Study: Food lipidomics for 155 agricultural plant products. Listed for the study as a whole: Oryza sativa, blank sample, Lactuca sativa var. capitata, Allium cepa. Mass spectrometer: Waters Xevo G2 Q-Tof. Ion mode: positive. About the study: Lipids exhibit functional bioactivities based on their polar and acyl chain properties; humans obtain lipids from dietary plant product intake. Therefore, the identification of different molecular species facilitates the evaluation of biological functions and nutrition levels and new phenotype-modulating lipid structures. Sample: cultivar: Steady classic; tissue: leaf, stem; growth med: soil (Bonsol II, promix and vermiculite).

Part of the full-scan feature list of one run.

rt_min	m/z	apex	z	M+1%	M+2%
0.35	179.1129	3.2e2	-	-	-
0.35	199.1716	3.1e2	-	-	-
0.36	601.2037	1.3e3	-	-	-
0.36	161.1346	8.9e2	-	-	-
0.36	241.0890	8.8e2	-	-	-
0.36	135.1189	3.5e2	-	-	-
0.36	257.1810	3.4e2	-	-	-
0.36	163.1131	3.0e2	-	-	-
0.36	293.2128	7.4e2	-	-	-
0.36	227.1615	6.4e2	-	-	-
0.36	241.1510	6.0e2	-	-	-
0.36	190.9628	5.0e2	-	-	-
0.36	311.1892	4.5e2	-	-	-
0.36	169.1203	3.2e2	-	-	-
0.37	276.1977	6.8e2	-	-	-
0.37	157.1248	4.9e2	-	-	-
0.37	269.1738	8.3e2	-	-	-
0.37	233.1453	5.7e2	-	-	-
0.37	416.1870	3.6e2	-	-	-
0.37	351.2149	3.1e2	-	-	-
0.38	178.1237	7.5e2	-	-	-
0.38	263.1249	4.4e2	-	-	-
0.38	275.2016	8.4e2	-	-	-
0.38	245.1179	5.7e2	-	-	-
0.38	317.1771	4.3e2	-	-	-
0.38	396.2229	4.3e2	-	-	-
0.38	209.1447	4.2e2	-	-	-
0.38	295.2273	3.3e2	-	-	-
0.40	226.1834	1.4e3	-	-	-
0.40	273.1637	4.2e2	-	-	-
0.40	272.1978	4.0e2	-	-	-
0.40	259.1048	3.5e2	-	-	-
0.40	183.1436	3.2e2	-	-	-
0.40	287.0945	4.2e2	-	-	-
0.40	233.1581	3.3e2	-	-	-
0.40	188.9598	6.7e2	-	-	-
0.40	235.1667	5.4e2	-	-	-
0.40	244.1937	4.5e2	-	-	-
0.40	217.1260	4.0e2	-	-	-
0.40	141.0920	3.4e2	-	-	-
0.41	255.1983	8.2e2	-	-	-
0.41	291.2000	5.8e2	-	-	-
0.41	268.1982	4.8e2	-	-	-
0.41	149.1353	4.4e2	-	-	-
0.41	196.1448	4.1e2	-	-	-
0.41	227.1014	4.0e2	-	-	-
0.41	159.1156	3.7e2	-	-	-
0.41	253.1813	3.3e2	-	-	-
0.41	228.1987	1.1e3	-	-	-
0.41	293.2082	9.4e2	-	-	-
0.41	133.1016	4.0e2	-	-	-
0.42	226.1804	1.3e3	-	-	-
0.42	198.1591	9.6e2	-	-	-
0.42	171.1544	5.2e2	-	-	-
0.42	137.1339	4.7e2	-	-	-
0.42	284.1870	4.2e2	-	-	-
0.42	245.1043	3.9e2	-	-	-
0.42	235.1732	3.3e2	-	-	-
0.42	311.1830	3.2e2	-	-	-
0.42	237.1471	1.2e3	-	-	-
0.42	171.1446	8.1e2	-	-	-
0.42	149.9320	6.5e2	-	-	-
0.43	180.1487	1.4e3	-	-	-
0.43	149.0221	5.3e2	-	-	-
0.43	149.1324	5.0e2	-	-	-
0.43	275.2045	5.8e2	-	-	-
0.43	233.1527	4.6e2	-	-	-
0.43	119.0869	3.4e2	-	-	-
0.43	183.1470	3.1e2	-	-	-
0.44	213.1052	5.9e2	-	-	-
0.44	287.1003	3.4e2	-	-	-
0.44	185.1542	3.4e2	-	-	-
0.44	190.9615	4.6e2	-	-	-
0.44	146.9810	4.5e2	-	-	-
0.45	213.1488	9.5e2	-	-	-
0.45	118.0912	3.8e2	-	-	-
0.45	283.1824	1.4e3	-	-	-
0.45	207.1363	3.5e2	-	-	-
0.46	182.1276	5.0e2	-	-	-
0.46	133.1046	4.7e2	-	-	-
0.46	196.1444	4.1e2	-	-	-
0.46	284.1613	4.1e2	-	-	-
0.46	213.1028	5.8e2	-	-	-
0.46	147.9355	5.0e2	-	-	-
0.46	198.0939	4.6e2	-	-	-
0.46	177.1282	3.9e2	-	-	-
0.47	209.1543	4.4e2	-	-	-
0.47	170.1278	3.9e2	-	-	-
0.48	283.1560	1.5e3	-	-	-
0.48	199.1801	1.4e3	-	-	-
0.48	211.1343	3.7e2	-	-	-
0.48	149.0282	3.2e2	-	-	-
0.48	190.9576	4.8e2	-	-	-
0.48	295.2248	3.5e2	-	-	-
0.48	159.1177	3.0e2	-	-	-
0.49	315.0817	5.1e2	-	-	-
0.49	171.1535	3.8e2	-	-	-
0.49	147.9312	8.8e2	-	-	-
0.49	188.9585	7.1e2	-	-	-
0.49	137.0959	3.3e2	-	-	-
